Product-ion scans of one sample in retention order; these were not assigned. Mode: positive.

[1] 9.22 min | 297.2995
+++ (33-100%) at m/z 184.903 297.302.
++ (8-33%) at m/z 90.981 92.985 97.107 153.167 174.135 175.096 214.121 237.118 252.130 254.296 282.171 283.187.

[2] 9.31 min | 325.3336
+++ (33-100%) at m/z 325.336.
++ (8-33%) at m/z 90.979 99.128 111.119 118.976 125.103 127.079 140.053 143.133 154.161 191.073 260.268 282.324 323.158.

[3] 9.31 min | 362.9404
+++ (33-100%) at m/z 90.980 158.971 226.958 361.160.
++ (8-33%) at m/z 182.157 186.025 193.021 214.108 220.217 242.861 244.077 304.129 327.843 347.315.

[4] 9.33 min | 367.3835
+++ (33-100%) at m/z 367.381.
++ (8-33%) at m/z 129.109 142.162 157.128 183.151 184.894 190.911 198.104 199.070 203.096 212.097 283.068 323.334 365.177.

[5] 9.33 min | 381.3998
+++ (33-100%) at m/z 381.402.
++ (8-33%) at m/z 90.981 121.097 123.132 156.048 243.954 250.190 321.306 323.162 334.228 339.351 339.395 363.177 364.330.

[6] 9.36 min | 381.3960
+++ (33-100%) at m/z 97.107 143.123 280.317 338.348 381.401.
++ (8-33%) at m/z 117.091 171.141 184.887 213.212 252.882 301.098 337.326 340.379 364.334.

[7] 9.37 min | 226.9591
+++ (33-100%) at m/z 90.980 158.969.
++ (8-33%) at m/z 84.949 119.983 161.973 167.051 176.990 181.987 186.985 191.187 195.097 196.182 210.171 225.155.

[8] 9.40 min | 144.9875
+++ (33-100%) at m/z 121.971 131.965 144.986.
++ (8-33%) at m/z 86.067 103.070 121.945.
+ (0-8%) at m/z 94.889 102.069 103.958 121.881 123.058.

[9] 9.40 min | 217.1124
+++ (33-100%) at m/z 80.949 217.112.
++ (8-33%) at m/z 90.980 91.985 123.089 148.940 158.085 158.972 160.117 188.118 194.024 215.086.
+ (0-8%) at m/z 120.129 194.094.

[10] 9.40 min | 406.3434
+++ (33-100%) at m/z 406.343.
++ (8-33%) at m/z 136.014 136.987 155.055 161.104 203.056 220.174 250.192 268.977 280.064 339.202 360.338 363.314 392.355.

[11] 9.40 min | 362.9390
+++ (33-100%) at m/z 158.971 204.142 226.958 361.159.
++ (8-33%) at m/z 90.980 147.106 152.050 177.165 196.204 197.013 226.991 240.270 320.197 361.274.

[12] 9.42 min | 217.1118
+++ (33-100%) at m/z 217.111.
++ (8-33%) at m/z 80.948 90.976 124.104 148.004 148.942 173.128 174.100 176.958 194.007 198.192 200.108.

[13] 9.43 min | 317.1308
+++ (33-100%) at m/z 317.130.
++ (8-33%) at m/z 90.975 107.969 179.091 180.045 180.956 190.906 200.990 207.084 228.145 249.127 277.925 301.159.
+ (0-8%) at m/z 237.112.

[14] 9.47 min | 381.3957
+++ (33-100%) at m/z 381.392.
++ (8-33%) at m/z 97.105 121.105 138.027 158.969 178.164 204.952 216.926 270.204 338.346 351.337 365.299 379.207 379.371.

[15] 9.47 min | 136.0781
+++ (33-100%) at m/z 117.960 136.080.

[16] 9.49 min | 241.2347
+++ (33-100%) at m/z 198.224 241.236.
++ (8-33%) at m/z 101.081 129.110 158.969 170.078 174.034 185.119 186.095 197.074 201.105 209.123 219.028 225.122.

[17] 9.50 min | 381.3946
+++ (33-100%) at m/z 338.353 381.397.
++ (8-33%) at m/z 83.086 90.980 97.105 158.968 198.091 224.249 277.289 318.285 349.305 363.322 374.949 379.207.

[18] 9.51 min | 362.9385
+++ (33-100%) at m/z 90.978 158.970 226.961 361.158.
++ (8-33%) at m/z 80.949 117.005 156.950 182.062 193.072 281.259 290.256 297.002 318.241 318.320.

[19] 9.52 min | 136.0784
+++ (33-100%) at m/z 91.058 109.079 119.066 136.082.

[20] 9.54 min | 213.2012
+++ (33-100%) at m/z 213.202.
++ (8-33%) at m/z 97.105 113.083 119.065 130.090 131.082 135.119 140.045 154.056 169.091 170.093 195.121 198.087.

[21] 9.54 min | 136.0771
+++ (33-100%) at m/z 136.077.
+ (0-8%) at m/z 110.954.

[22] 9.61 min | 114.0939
+++ (33-100%) at m/z 114.094.
++ (8-33%) at m/z 98.071.
+ (0-8%) at m/z 96.085.

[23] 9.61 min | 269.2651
+++ (33-100%) at m/z 269.267.
++ (8-33%) at m/z 85.898 87.056 101.063 132.991 134.176 186.118 197.182 200.983 203.068 213.126 226.144 229.115 239.218.

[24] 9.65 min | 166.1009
+++ (33-100%) at m/z 124.090 166.101.
+ (0-8%) at m/z 98.071 100.087 108.067 120.043 123.081 125.078 125.087 137.881 144.108 145.959 149.076 156.819.

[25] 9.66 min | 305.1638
+++ (33-100%) at m/z 305.163.
++ (8-33%) at m/z 80.955 138.905 139.846 212.180 249.137 303.148.
+ (0-8%) at m/z 90.978 188.864 203.138 207.185 219.179 236.938 257.137.

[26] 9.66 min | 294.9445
+++ (33-100%) at m/z 90.979 158.969 226.957.
++ (8-33%) at m/z 91.000 111.116 140.110 181.867 183.070 227.964 228.894 237.082 237.155 255.059 293.276.

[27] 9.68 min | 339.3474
+++ (33-100%) at m/z 95.088 123.115 150.111 190.130 242.254 271.040 273.027 282.183 296.342 339.347.
++ (8-33%) at m/z 101.077 118.979 294.293 299.308.

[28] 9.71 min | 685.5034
+++ (33-100%) at m/z 651.506 652.010 652.516.
++ (8-33%) at m/z 128.155 158.965 182.198 206.905 214.140 224.114 362.362 369.374 480.865 498.214 653.543.

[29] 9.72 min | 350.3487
+++ (33-100%) at m/z 350.350.
+ (0-8%) at m/z 90.983 111.123 126.032 127.088 128.119 163.107 165.166 177.177 212.206 264.160 304.283 321.322 334.331.

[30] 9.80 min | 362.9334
+++ (33-100%) at m/z 158.967 226.958 361.158.
++ (8-33%) at m/z 90.979 151.096 160.971 178.061 206.902 225.072 227.956 244.844 296.301 329.178 361.222.

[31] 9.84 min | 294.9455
+++ (33-100%) at m/z 90.978 158.965 226.957.
++ (8-33%) at m/z 124.118 135.114 136.123 172.092 182.159 203.130 208.894 226.907 235.175 256.264 279.236.

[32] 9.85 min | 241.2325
+++ (33-100%) at m/z 241.231.
++ (8-33%) at m/z 95.050 111.125 174.025 174.942 183.097 184.094 195.106 198.226 198.249 202.985 223.057 224.208 225.126.

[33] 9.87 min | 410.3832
+++ (33-100%) at m/z 410.385.
++ (8-33%) at m/z 81.021 156.150 179.156 188.106 224.087 278.258 331.307 342.885 348.332 349.335 365.365 393.360 408.328.

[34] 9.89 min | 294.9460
+++ (33-100%) at m/z 90.978 158.967 226.958.
++ (8-33%) at m/z 83.082 162.142 169.075 204.106 228.964 251.077 254.294 259.236 277.191 293.103 293.270.

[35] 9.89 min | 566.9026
+++ (33-100%) at m/z 158.966 226.956 362.932 430.922 564.944.
++ (8-33%) at m/z 123.095 124.086 219.079 255.110 257.118 363.016 428.247 527.307 565.379.

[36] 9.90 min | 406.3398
+++ (33-100%) at m/z 406.336.
++ (8-33%) at m/z 126.142 135.123 203.028 226.958 254.174 268.974 269.093 270.985 301.232 360.330 374.319 390.720 404.256.

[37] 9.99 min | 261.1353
+++ (33-100%) at m/z 261.137.
++ (8-33%) at m/z 90.978 102.976 144.980 148.061 194.013 202.130 215.976 233.112 233.899 239.903 240.942 241.069 251.083.

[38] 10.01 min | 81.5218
+++ (33-100%) at m/z 79.018.
+ (0-8%) at m/z 79.066 79.903 80.019.

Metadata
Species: Pan troglodytes
Acquired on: maXis
Preparation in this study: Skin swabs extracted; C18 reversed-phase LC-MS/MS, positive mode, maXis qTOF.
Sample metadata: material: skin swab; method: C18 reversed-phase, positive mode, maXis
Study: Skin of the Hadza - C18-LC-MS/MS Positive Polarity
Keywords: food, honey, plants, environment
Repository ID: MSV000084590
